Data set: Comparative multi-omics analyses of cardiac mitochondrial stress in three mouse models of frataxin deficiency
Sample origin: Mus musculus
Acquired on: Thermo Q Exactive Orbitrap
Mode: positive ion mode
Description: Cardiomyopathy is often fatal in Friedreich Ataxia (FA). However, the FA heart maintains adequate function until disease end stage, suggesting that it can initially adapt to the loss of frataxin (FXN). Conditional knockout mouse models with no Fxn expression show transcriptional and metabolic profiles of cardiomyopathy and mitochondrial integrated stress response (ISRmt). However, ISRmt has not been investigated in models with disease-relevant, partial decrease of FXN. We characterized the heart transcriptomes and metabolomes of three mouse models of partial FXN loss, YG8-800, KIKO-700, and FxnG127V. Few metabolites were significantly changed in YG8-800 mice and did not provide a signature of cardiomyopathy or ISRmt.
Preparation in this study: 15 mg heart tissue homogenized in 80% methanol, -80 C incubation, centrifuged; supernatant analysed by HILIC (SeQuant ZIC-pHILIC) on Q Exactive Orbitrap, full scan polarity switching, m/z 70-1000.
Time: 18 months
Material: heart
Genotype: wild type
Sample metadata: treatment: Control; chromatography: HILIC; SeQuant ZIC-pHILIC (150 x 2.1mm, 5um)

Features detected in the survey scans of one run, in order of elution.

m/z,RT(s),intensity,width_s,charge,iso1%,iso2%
125.107,659,8.7e4,13,-,-,-
291.702,659,7.6e4,7,-,-,-
178.103,659,5.6e4,12,-,-,-
172.169,659,4.1e4,11,-,-,-
222.055,659,3.8e4,10,-,-,-
140.082,659,3.8e4,20,-,-,-
88.112,659,3.2e4,18,-,-,-
207.124,659,3.0e4,5,-,-,-
164.070,659,2.9e4,8,-,-,-
684.202,659,2.7e4,7,-,-,-
187.126,659,2.5e4,6,-,-,-
717.114,661,4.0e5,17,1,26,-
523.165,661,2.0e5,10,1,24,-
97.027,661,1.3e5,6,-,-,-
176.115,661,8.0e4,8,-,-,-
870.227,661,5.7e4,6,-,-,-
176.120,661,4.5e4,7,-,-,-
168.077,661,4.3e4,17,-,-,-
156.138,661,3.5e4,7,-,-,-
107.070,661,3.4e4,8,-,-,-
153.077,661,3.3e4,10,-,-,-
128.045,661,2.7e4,10,-,-,-
156.102,661,2.6e4,7,-,-,-
389.345,662,9.2e4,52,-,-,-
164.056,662,7.1e4,5,-,-,-
98.983,662,6.2e4,6,-,-,-
139.086,662,5.4e4,7,-,-,-
198.168,662,3.9e4,7,-,-,-
388.194,662,3.3e4,7,-,-,-
411.065,662,3.2e4,18,-,-,-
176.040,662,2.6e4,10,-,-,-
119.035,663,6.2e4,13,-,-,-
469.070,663,4.8e4,6,-,-,-
666.131,664,2.2e5,12,-,-,-
348.105,664,1.4e5,8,-,-,-
131.081,664,1.0e5,18,-,-,-
275.123,664,9.3e4,16,-,-,-
482.197,664,5.9e4,6,-,-,-
160.061,664,5.2e4,7,-,-,-
178.122,664,4.0e4,22,-,-,-
184.137,664,3.7e4,11,-,-,-
225.196,664,3.3e4,8,-,-,-
137.071,665,2.2e5,8,-,-,-
541.146,665,1.4e5,19,1,28,-
371.055,665,1.3e5,23,-,-,-
136.056,665,1.1e5,17,-,-,-
77.347,665,4.3e4,5,-,-,-
359.168,665,2.5e4,6,-,-,-
248.090,665,2.5e4,10,-,-,-
256.093,665,2.4e4,11,-,-,-
184.080,667,4.0e5,13,-,-,-
97.028,667,3.2e5,7,-,-,-
87.016,667,2.2e5,13,-,-,-
77.235,667,1.9e5,12,-,-,-
561.156,667,1.6e5,18,-,-,-
140.011,667,1.0e5,13,-,-,-
97.026,667,8.8e4,10,-,-,-
262.103,667,4.5e4,8,-,-,-
186.185,667,4.5e4,30,-,-,-
185.070,668,4.2e5,12,-,-,-
166.026,668,2.1e5,13,-,-,-
98.984,668,1.7e5,11,-,-,-
878.198,668,1.5e5,11,1,34,-
218.113,668,1.2e5,13,-,-,-
128.143,668,7.4e4,20,-,-,-
77.234,668,6.3e4,12,-,-,-
172.112,668,2.5e4,19,-,-,-
288.074,669,4.2e5,11,1,12,-
125.000,669,3.9e5,10,-,-,-
251.069,669,1.3e5,10,-,-,-
348.029,669,9.7e4,12,-,-,-
184.680,669,2.6e4,8,-,-,-
395.161,670,3.8e5,11,1,16,-
270.064,670,3.0e5,12,-,-,-
86.096,670,1.0e5,29,-,-,-
348.123,670,5.1e4,7,-,-,-
305.170,670,4.9e4,10,-,-,-
206.055,671,2.8e5,12,-,-,-
591.102,671,1.8e5,12,1,21,-
635.137,671,9.0e4,11,-,-,-
96.044,671,6.3e4,16,-,-,-
427.105,671,4.6e4,5,-,-,-
428.178,673,2.9e5,8,1,19,-
263.049,673,8.8e4,16,-,-,-
458.181,673,8.4e4,16,-,-,-
184.045,673,8.0e4,11,-,-,-
184.057,673,7.9e4,4,-,-,-
363.080,673,7.8e4,21,-,-,-
553.118,673,7.0e4,11,-,-,-
340.027,673,6.8e4,12,-,-,-
420.106,673,6.0e4,10,-,-,-
347.149,673,5.2e4,23,-,-,-
116.107,673,3.5e4,24,-,-,-
377.098,673,3.4e4,6,-,-,-
185.092,673,3.2e4,7,-,-,-
364.064,674,8.3e4,28,-,-,-
392.034,674,6.1e4,11,-,-,-
205.082,674,4.8e4,12,-,-,-
239.102,674,4.4e4,11,-,-,-
373.321,674,3.0e4,9,-,-,-
